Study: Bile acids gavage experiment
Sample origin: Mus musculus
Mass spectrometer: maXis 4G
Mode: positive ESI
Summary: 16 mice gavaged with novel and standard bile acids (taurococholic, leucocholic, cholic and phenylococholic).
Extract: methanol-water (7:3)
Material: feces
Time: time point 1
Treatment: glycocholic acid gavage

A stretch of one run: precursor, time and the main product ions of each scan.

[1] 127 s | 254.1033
|| m/z || relative abundance ||
|| 234.9493 || 100 ||
|| 198.9289 || 18 ||
|| 235.9519 || 17 ||
|| 216.9344 || 12 ||
|| 120.0836 || 8 ||
|| 234.9104 || 8 ||
|| 236.9489 || 8 ||
|| 200.9205 || 7 ||
|| 169.9389 || 7 ||
|| 162.0960 || 6 ||

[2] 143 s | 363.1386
|| m/z || relative abundance ||
|| 304.0909 || 100 ||
|| 278.1149 || 51 ||
|| 260.1028 || 48 ||
|| 219.0700 || 17 ||
|| 132.0469 || 16 ||
|| 232.1064 || 15 ||
|| 205.0935 || 13 ||
|| 361.1314 || 12 ||
|| 306.0973 || 12 ||
|| 112.0911 || 11 ||

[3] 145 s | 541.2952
|| m/z || relative abundance ||
|| 213.1241 || 100 ||
|| 165.1064 || 22 ||
|| 541.2918 || 21 ||
|| 139.0927 || 20 ||
|| 116.0732 || 16 ||
|| 214.1314 || 15 ||
|| 329.1791 || 14 ||
|| 201.1228 || 13 ||
|| 209.1010 || 13 ||
|| 285.1490 || 11 ||

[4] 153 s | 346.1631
|| m/z || relative abundance ||
|| 285.1349 || 100 ||
|| 284.1297 || 65 ||
|| 185.0852 || 45 ||
|| 184.0768 || 40 ||
|| 186.0920 || 36 ||
|| 286.1417 || 31 ||
|| 346.1609 || 24 ||
|| 256.1335 || 13 ||
|| 246.1144 || 12 ||
|| 198.0932 || 12 ||

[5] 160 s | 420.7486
|| m/z || relative abundance ||
|| 343.2328 || 100 ||
|| 147.1163 || 45 ||
|| 240.0972 || 35 ||
|| 129.1064 || 33 ||
|| 84.0876 || 33 ||
|| 381.1904 || 31 ||
|| 110.0759 || 23 ||
|| 310.1507 || 20 ||
|| 197.1315 || 19 ||
|| 130.0905 || 18 ||

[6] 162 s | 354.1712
|| m/z || relative abundance ||
|| 336.1908 || 100 ||
|| 165.1039 || 42 ||
|| 173.1274 || 24 ||
|| 290.1846 || 20 ||
|| 248.1733 || 20 ||
|| 337.1954 || 19 ||
|| 231.1503 || 19 ||
|| 147.1162 || 17 ||
|| 182.0825 || 17 ||
|| 136.0809 || 14 ||

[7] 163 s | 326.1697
|| m/z || relative abundance ||
|| 233.0374 || 100 ||
|| 279.9932 || 92 ||
|| 246.0423 || 89 ||
|| 188.0185 || 36 ||
|| 252.0034 || 29 ||
|| 261.0315 || 28 ||
|| 295.0166 || 28 ||
|| 234.0330 || 25 ||
|| 264.0046 || 25 ||
|| 260.0247 || 22 ||

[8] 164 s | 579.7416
|| m/z || relative abundance ||
|| 232.1413 || 100 ||
|| 535.2455 || 67 ||
|| 235.1196 || 65 ||
|| 579.7463 || 56 ||
|| 434.1991 || 43 ||
|| 385.1849 || 40 ||
|| 247.1087 || 30 ||
|| 207.1255 || 29 ||
|| 336.6565 || 20 ||
|| 536.2512 || 18 ||

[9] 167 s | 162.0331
|| m/z || relative abundance ||
|| 116.0529 || 100 ||
|| 144.0471 || 67 ||
|| 134.0619 || 40 ||
|| 89.0431 || 39 ||
|| 133.0547 || 24 ||
|| 117.0570 || 24 ||
|| 143.0357 || 14 ||
|| 107.0532 || 13 ||
|| 91.0581 || 12 ||
|| 135.0653 || 9 ||

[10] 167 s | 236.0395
|| m/z || relative abundance ||
|| 162.0570 || 100 ||
|| 164.0710 || 18 ||
|| 220.0259 || 15 ||
|| 134.0674 || 12 ||
|| 144.0461 || 12 ||
|| 146.0601 || 11 ||
|| 116.0532 || 10 ||
|| 210.0417 || 9 ||
|| 228.0525 || 9 ||
|| 163.0614 || 9 ||

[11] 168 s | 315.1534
|| m/z || relative abundance ||
|| 134.0991 || 100 ||
|| 135.1012 || 23 ||
|| 162.0565 || 23 ||
|| 242.0375 || 15 ||
|| 206.0352 || 15 ||
|| 188.0310 || 15 ||
|| 252.0371 || 14 ||
|| 82.0720 || 13 ||
|| 182.0467 || 12 ||
|| 185.0912 || 11 ||

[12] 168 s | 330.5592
|| m/z || relative abundance ||
|| 162.0567 || 100 ||
|| 282.0274 || 46 ||
|| 208.0604 || 33 ||
|| 300.0387 || 24 ||
|| 256.0483 || 17 ||
|| 238.0383 || 13 ||
|| 254.0323 || 12 ||
|| 264.0173 || 11 ||
|| 163.0598 || 11 ||
|| 246.0087 || 8 ||

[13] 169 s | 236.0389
|| m/z || relative abundance ||
|| 162.0577 || 100 ||
|| 144.0469 || 22 ||
|| 164.0695 || 22 ||
|| 163.0606 || 21 ||
|| 220.0265 || 19 ||
|| 202.0189 || 19 ||
|| 134.0633 || 16 ||
|| 146.0627 || 14 ||
|| 210.0439 || 13 ||
|| 174.0278 || 11 ||

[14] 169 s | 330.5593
|| m/z || relative abundance ||
|| 162.0564 || 100 ||
|| 282.0272 || 57 ||
|| 208.0607 || 28 ||
|| 300.0386 || 19 ||
|| 256.0475 || 19 ||
|| 264.0172 || 16 ||
|| 238.0381 || 12 ||
|| 246.0087 || 10 ||
|| 254.0323 || 9 ||
|| 163.0578 || 8 ||

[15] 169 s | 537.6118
|| m/z || relative abundance ||
|| 208.0604 || 100 ||
|| 453.0590 || 43 ||
|| 162.0551 || 26 ||
|| 471.0692 || 22 ||
|| 454.0642 || 17 ||
|| 209.0639 || 14 ||
|| 190.0520 || 10 ||
|| 282.0299 || 10 ||
|| 472.0687 || 9 ||
|| 329.1523 || 6 ||

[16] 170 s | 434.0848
|| m/z || relative abundance ||
|| 230.0423 || 100 ||
|| 162.0568 || 51 ||
|| 208.0613 || 37 ||
|| 282.0285 || 36 ||
|| 190.0509 || 16 ||
|| 300.0380 || 6 ||
|| 163.0611 || 6 ||
|| 209.0651 || 4 ||
|| 264.0144 || 4 ||
|| 246.0060 || 4 ||

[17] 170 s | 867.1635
|| m/z || relative abundance ||
|| 453.0583 || 100 ||
|| 471.0692 || 36 ||
|| 454.0621 || 25 ||
|| 472.0732 || 8 ||
|| 208.0609 || 7 ||
|| 455.0734 || 3 ||
|| 660.1117 || 3 ||
|| 162.0564 || 3 ||
|| 473.0794 || 3 ||
|| 282.0231 || 2 ||

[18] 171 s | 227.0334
|| m/z || relative abundance ||
|| 162.0571 || 100 ||
|| 210.0440 || 23 ||
|| 144.0464 || 19 ||
|| 202.0191 || 18 ||
|| 116.0525 || 17 ||
|| 134.0653 || 16 ||
|| 192.0342 || 15 ||
|| 220.0293 || 15 ||
|| 163.0629 || 10 ||
|| 174.0222 || 9 ||

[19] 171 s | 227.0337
|| m/z || relative abundance ||
|| 162.0573 || 100 ||
|| 144.0471 || 27 ||
|| 220.0289 || 21 ||
|| 134.0630 || 21 ||
|| 163.0589 || 18 ||
|| 192.0360 || 9 ||
|| 210.0453 || 8 ||
|| 174.0137 || 7 ||
|| 184.0111 || 7 ||
|| 148.0423 || 7 ||

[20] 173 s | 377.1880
|| m/z || relative abundance ||
|| 218.1039 || 100 ||
|| 200.0918 || 22 ||
|| 117.0583 || 21 ||
|| 377.1883 || 20 ||
|| 136.0796 || 17 ||
|| 190.1069 || 17 ||
|| 279.1325 || 16 ||
|| 202.1100 || 15 ||
|| 120.0837 || 13 ||
|| 175.1214 || 12 ||

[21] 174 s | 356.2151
|| m/z || relative abundance ||
|| 356.2161 || 100 ||
|| 310.2074 || 50 ||
|| 110.0756 || 38 ||
|| 156.0770 || 27 ||
|| 134.0979 || 23 ||
|| 147.1136 || 16 ||
|| 116.0744 || 16 ||
|| 137.0614 || 15 ||
|| 162.0552 || 14 ||
|| 134.0643 || 13 ||

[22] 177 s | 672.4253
|| m/z || relative abundance ||
|| 672.4227 || 100 ||
|| 298.2115 || 58 ||
|| 276.1557 || 44 ||
|| 185.1308 || 36 ||
|| 258.1460 || 34 ||
|| 375.2195 || 32 ||
|| 397.2841 || 29 ||
|| 86.1013 || 27 ||
|| 147.1177 || 23 ||
|| 129.1060 || 18 ||

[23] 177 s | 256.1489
|| m/z || relative abundance ||
|| 238.1775 || 100 ||
|| 220.1694 || 88 ||
|| 225.0559 || 34 ||
|| 234.9525 || 34 ||
|| 251.0683 || 28 ||
|| 112.1190 || 22 ||
|| 252.9658 || 14 ||
|| 221.1748 || 14 ||
|| 225.0889 || 12 ||
|| 155.1211 || 10 ||

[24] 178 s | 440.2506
|| m/z || relative abundance ||
|| 352.1522 || 100 ||
|| 246.1126 || 60 ||
|| 369.1801 || 43 ||
|| 253.0858 || 42 ||
|| 423.2220 || 40 ||
|| 440.2548 || 29 ||
|| 353.1589 || 28 ||
|| 370.1819 || 24 ||
|| 107.0525 || 23 ||
|| 204.1027 || 15 ||

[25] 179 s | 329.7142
|| m/z || relative abundance ||
|| 175.1205 || 100 ||
|| 86.1013 || 65 ||
|| 240.1349 || 48 ||
|| 212.1408 || 42 ||
|| 158.0960 || 41 ||
|| 173.1310 || 40 ||
|| 120.0839 || 36 ||
|| 271.1771 || 33 ||
|| 288.2008 || 29 ||
|| 159.0797 || 22 ||

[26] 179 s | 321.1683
|| m/z || relative abundance ||
|| 136.0786 || 100 ||
|| 223.1080 || 98 ||
|| 147.1164 || 56 ||
|| 130.0903 || 43 ||
|| 129.1047 || 27 ||
|| 188.0707 || 22 ||
|| 260.1932 || 20 ||
|| 146.0650 || 20 ||
|| 104.0564 || 19 ||
|| 175.1192 || 19 ||

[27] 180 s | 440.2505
|| m/z || relative abundance ||
|| 352.1519 || 100 ||
|| 369.1800 || 52 ||
|| 246.1118 || 38 ||
|| 253.0853 || 22 ||
|| 423.2238 || 17 ||
|| 370.1802 || 15 ||
|| 147.0455 || 14 ||
|| 353.1600 || 14 ||
|| 136.0783 || 13 ||
|| 424.2281 || 12 ||

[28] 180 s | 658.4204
|| m/z || relative abundance ||
|| 658.4244 || 100 ||
|| 175.1214 || 17 ||
|| 271.1741 || 12 ||
|| 213.1296 || 10 ||
|| 348.1286 || 8 ||
|| 353.2225 || 8 ||
|| 370.1081 || 8 ||
|| 159.1177 || 7 ||
|| 272.1689 || 7 ||
|| 228.1307 || 7 ||

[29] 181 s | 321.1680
|| m/z || relative abundance ||
|| 223.1071 || 100 ||
|| 319.1638 || 81 ||
|| 136.0793 || 73 ||
|| 219.1117 || 50 ||
|| 146.0648 || 29 ||
|| 175.1192 || 26 ||
|| 147.1161 || 25 ||
|| 84.0861 || 24 ||
|| 104.0575 || 20 ||
|| 249.1637 || 19 ||

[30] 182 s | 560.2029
|| m/z || relative abundance ||
|| 215.1390 || 100 ||
|| 201.0555 || 98 ||
|| 422.1580 || 90 ||
|| 439.1832 || 81 ||
|| 323.0909 || 65 ||
|| 423.1614 || 40 ||
|| 440.1914 || 39 ||
|| 268.1299 || 31 ||
|| 256.0607 || 29 ||
|| 243.1352 || 29 ||

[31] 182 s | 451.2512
|| m/z || relative abundance ||
|| 157.1357 || 100 ||
|| 185.1304 || 51 ||
|| 86.1018 || 38 ||
|| 147.1138 || 31 ||
|| 240.1007 || 28 ||
|| 258.1078 || 26 ||
|| 329.1431 || 24 ||
|| 136.0777 || 17 ||
|| 311.1357 || 17 ||
|| 182.0951 || 16 ||

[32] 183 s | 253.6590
|| m/z || relative abundance ||
|| 120.0841 || 100 ||
|| 103.0582 || 41 ||
|| 175.1202 || 33 ||
|| 116.0737 || 19 ||
|| 220.1711 || 15 ||
|| 121.0861 || 13 ||
|| 86.1022 || 12 ||
|| 107.0538 || 11 ||
|| 146.0612 || 8 ||
|| 174.1223 || 8 ||

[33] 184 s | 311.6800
|| m/z || relative abundance ||
|| 120.0843 || 100 ||
|| 211.1076 || 37 ||
|| 147.1165 || 31 ||
|| 130.0888 || 25 ||
|| 129.1066 || 18 ||
|| 177.1050 || 15 ||
|| 84.0857 || 15 ||
|| 193.0968 || 12 ||
|| 264.1690 || 12 ||
|| 209.1296 || 10 ||

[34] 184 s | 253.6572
|| m/z || relative abundance ||
|| 120.0847 || 100 ||
|| 103.0602 || 37 ||
|| 157.1346 || 24 ||
|| 121.0884 || 16 ||
|| 175.1194 || 16 ||
|| 116.0735 || 15 ||
|| 234.9454 || 13 ||
|| 141.0694 || 10 ||
|| 87.1035 || 10 ||
|| 130.0972 || 9 ||

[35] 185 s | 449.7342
|| m/z || relative abundance ||
|| 136.0789 || 100 ||
|| 181.0974 || 46 ||
|| 183.1531 || 20 ||
|| 223.1087 || 19 ||
|| 298.1720 || 15 ||
|| 147.1136 || 14 ||
|| 275.1006 || 14 ||
|| 251.0997 || 13 ||
|| 201.1234 || 13 ||
|| 228.1303 || 11 ||

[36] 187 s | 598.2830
|| m/z || relative abundance ||
|| 156.0802 || 100 ||
|| 177.0530 || 48 ||
|| 110.0741 || 25 ||
|| 267.1707 || 19 ||
|| 369.1359 || 16 ||
|| 213.1213 || 15 ||
|| 381.1033 || 14 ||
|| 400.1230 || 12 ||
|| 338.1662 || 12 ||
|| 136.0799 || 12 ||

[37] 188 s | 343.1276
|| m/z || relative abundance ||
|| 343.1305 || 100 ||
|| 213.0680 || 56 ||
|| 184.0368 || 54 ||
|| 146.0623 || 34 ||
|| 162.0556 || 33 ||
|| 130.0679 || 31 ||
|| 86.1024 || 25 ||
|| 244.1653 || 23 ||
|| 84.0850 || 19 ||
|| 163.0556 || 18 ||

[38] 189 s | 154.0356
|| m/z || relative abundance ||
|| 146.0627 || 100 ||
|| 128.0530 || 74 ||
|| 118.0722 || 15 ||
|| 119.0553 || 11 ||
|| 130.0658 || 10 ||
|| 145.0546 || 10 ||
|| 129.0461 || 8 ||
|| 117.0495 || 6 ||
|| 90.0508 || 6 ||

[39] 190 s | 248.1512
|| m/z || relative abundance ||
|| 225.0910 || 100 ||
|| 155.1199 || 51 ||
|| 107.0534 || 33 ||
|| 112.1153 || 19 ||
|| 226.0947 || 16 ||
|| 210.0698 || 15 ||
|| 131.0512 || 13 ||
|| 91.0594 || 10 ||
|| 182.0747 || 9 ||
|| 179.0867 || 9 ||

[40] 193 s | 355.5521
|| m/z || relative abundance ||
|| 204.1342 || 100 ||
|| 110.0749 || 72 ||
|| 251.1522 || 42 ||
|| 147.1159 || 36 ||
|| 301.1878 || 36 ||
|| 186.1248 || 28 ||
|| 239.1104 || 27 ||
|| 86.1019 || 18 ||
|| 146.0630 || 17 ||
|| 127.0897 || 17 ||

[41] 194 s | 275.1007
|| m/z || relative abundance ||
|| 184.0764 || 100 ||
|| 156.0831 || 59 ||
|| 129.0735 || 44 ||
|| 234.9516 || 22 ||
|| 128.0644 || 21 ||
|| 154.0650 || 19 ||
|| 202.0883 || 18 ||
|| 252.9603 || 18 ||
|| 157.0877 || 16 ||
|| 130.0696 || 15 ||

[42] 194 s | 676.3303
|| m/z || relative abundance ||
|| 676.3361 || 100 ||
|| 273.1260 || 57 ||
|| 275.1720 || 54 ||
|| 402.1666 || 41 ||
|| 459.1897 || 39 ||
|| 147.1145 || 35 ||
|| 218.1471 || 34 ||
|| 187.0720 || 23 ||
|| 404.2129 || 23 ||
|| 213.1266 || 14 ||

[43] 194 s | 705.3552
|| m/z || relative abundance ||
|| 705.3616 || 100 ||
|| 371.1429 || 37 ||
|| 204.1308 || 35 ||
|| 389.1536 || 34 ||
|| 288.1005 || 23 ||
|| 317.2160 || 22 ||
|| 201.1241 || 21 ||
|| 361.1522 || 21 ||
|| 345.1219 || 20 ||
|| 186.1263 || 18 ||

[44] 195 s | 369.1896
|| m/z || relative abundance ||
|| 175.1196 || 100 ||
|| 120.0834 || 76 ||
|| 305.1617 || 69 ||
|| 170.0945 || 63 ||
|| 218.0978 || 62 ||
|| 191.1203 || 44 ||
|| 159.0594 || 43 ||
|| 153.0687 || 41 ||
|| 104.0570 || 33 ||
|| 184.0435 || 31 ||

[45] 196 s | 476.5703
|| m/z || relative abundance ||
|| 157.1348 || 100 ||
|| 219.1503 || 95 ||
|| 120.0838 || 66 ||
|| 185.1282 || 55 ||
|| 247.1432 || 34 ||
|| 417.2176 || 32 ||
|| 351.0847 || 27 ||
|| 175.1213 || 18 ||
|| 220.1523 || 17 ||
|| 185.1651 || 16 ||

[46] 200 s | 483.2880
|| m/z || relative abundance ||
|| 253.1420 || 100 ||
|| 147.1178 || 19 ||
|| 206.1209 || 18 ||
|| 251.1231 || 12 ||
|| 255.1324 || 10 ||
|| 185.0939 || 10 ||
|| 201.1262 || 10 ||
|| 239.1508 || 9 ||
|| 249.1582 || 9 ||
|| 177.0563 || 8 ||

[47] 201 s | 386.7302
|| m/z || relative abundance ||
|| 187.1093 || 100 ||
|| 142.0885 || 38 ||
|| 129.1052 || 19 ||
|| 147.1181 || 15 ||
|| 171.1151 || 14 ||
|| 143.1199 || 13 ||
|| 188.1086 || 13 ||
|| 169.0991 || 13 ||
|| 127.0897 || 12 ||
|| 120.0847 || 11 ||

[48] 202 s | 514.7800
|| m/z || relative abundance ||
|| 277.1906 || 100 ||
|| 294.2175 || 96 ||
|| 206.1186 || 57 ||
|| 171.1129 || 53 ||
|| 217.1366 || 33 ||
|| 143.1211 || 30 ||
|| 496.2802 || 29 ||
|| 485.2842 || 28 ||
|| 278.1386 || 23 ||
|| 348.2200 || 21 ||

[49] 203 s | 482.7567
|| m/z || relative abundance ||
|| 187.1446 || 100 ||
|| 215.1387 || 65 ||
|| 175.1195 || 19 ||
|| 425.2129 || 16 ||
|| 86.1020 || 10 ||
|| 188.1490 || 10 ||
|| 321.1599 || 7 ||
|| 213.0862 || 6 ||
|| 225.0760 || 6 ||
|| 173.1280 || 5 ||

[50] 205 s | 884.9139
|| m/z || relative abundance ||
|| 442.2697 || 100 ||
|| 443.2705 || 49 ||
|| 265.1059 || 48 ||
|| 773.3266 || 16 ||
|| 884.9185 || 16 ||
|| 772.3219 || 16 ||
|| 266.1062 || 11 ||
|| 147.1142 || 10 ||
|| 659.2491 || 9 ||
|| 723.2653 || 9 ||

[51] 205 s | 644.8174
|| m/z || relative abundance ||
|| 204.0865 || 100 ||
|| 126.0584 || 61 ||
|| 265.1024 || 24 ||
|| 213.1236 || 20 ||
|| 185.1287 || 17 ||
|| 138.0572 || 14 ||
|| 401.1877 || 12 ||
|| 376.1459 || 11 ||
|| 402.0950 || 11 ||
|| 136.0770 || 10 ||

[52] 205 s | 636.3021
|| m/z || relative abundance ||
|| 263.1385 || 100 ||
|| 185.1304 || 77 ||
|| 634.3314 || 59 ||
|| 284.1969 || 46 ||
|| 157.1367 || 46 ||
|| 265.1038 || 36 ||
|| 585.2888 || 33 ||
|| 621.3173 || 31 ||
|| 323.1624 || 29 ||
|| 239.1747 || 28 ||

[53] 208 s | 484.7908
|| m/z || relative abundance ||
|| 294.2166 || 100 ||
|| 206.1186 || 32 ||
|| 277.1874 || 32 ||
|| 120.0882 || 29 ||
|| 272.1227 || 29 ||
|| 248.1260 || 27 ||
|| 378.2393 || 21 ||
|| 295.2226 || 20 ||
|| 230.1191 || 19 ||
|| 311.2076 || 18 ||

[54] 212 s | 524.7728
|| m/z || relative abundance ||
|| 129.1057 || 100 ||
|| 435.2697 || 76 ||
|| 175.1214 || 56 ||
|| 157.0997 || 55 ||
|| 341.1088 || 28 ||
|| 288.2011 || 24 ||
|| 102.0585 || 20 ||
|| 158.0976 || 17 ||
|| 440.1805 || 16 ||
|| 230.0745 || 15 ||

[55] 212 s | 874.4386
|| m/z || relative abundance ||
|| 612.3104 || 100 ||
|| 263.1403 || 85 ||
|| 214.1217 || 66 ||
|| 313.1865 || 60 ||
|| 874.4513 || 55 ||
|| 399.1982 || 55 ||
|| 300.1292 || 41 ||
|| 501.2732 || 36 ||
|| 595.2835 || 34 ||
|| 613.3123 || 29 ||

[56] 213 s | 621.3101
|| m/z || relative abundance ||
|| 540.0054 || 100 ||
|| 295.1654 || 97 ||
|| 263.1399 || 82 ||
|| 293.1492 || 62 ||
|| 116.0742 || 49 ||
|| 120.0832 || 45 ||
|| 265.1528 || 43 ||
|| 187.1472 || 33 ||
|| 279.1346 || 33 ||
|| 323.1651 || 32 ||

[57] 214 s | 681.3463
|| m/z || relative abundance ||
|| 681.3469 || 100 ||
|| 253.1560 || 42 ||
|| 429.2038 || 14 ||
|| 236.1258 || 13 ||
|| 120.0827 || 11 ||
|| 215.1410 || 10 ||
|| 206.1139 || 9 ||
|| 448.2216 || 9 ||
|| 297.1028 || 9 ||
|| 384.1797 || 9 ||

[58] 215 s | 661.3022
|| m/z || relative abundance ||
|| 661.3046 || 100 ||
|| 499.2516 || 19 ||
|| 617.2753 || 17 ||
|| 497.2272 || 15 ||
|| 541.2543 || 9 ||
|| 618.2894 || 9 ||
|| 455.2256 || 8 ||
|| 398.2035 || 7 ||
|| 625.2802 || 7 ||
|| 453.2130 || 6 ||

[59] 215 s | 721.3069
|| m/z || relative abundance ||
|| 201.1249 || 100 ||
|| 229.1178 || 66 ||
|| 312.1511 || 41 ||
|| 397.2434 || 28 ||
|| 187.1451 || 25 ||
|| 425.2395 || 24 ||
|| 183.1130 || 21 ||
|| 215.1367 || 21 ||
|| 211.1094 || 20 ||
|| 330.1619 || 19 ||

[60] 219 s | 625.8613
|| m/z || relative abundance ||
|| 623.0306 || 100 ||
|| 263.1380 || 86 ||
|| 363.1790 || 83 ||
|| 622.0300 || 62 ||
|| 222.0976 || 53 ||
|| 335.1832 || 52 ||
|| 510.2419 || 28 ||
|| 511.2465 || 23 ||
|| 584.3386 || 22 ||
|| 624.0297 || 22 ||
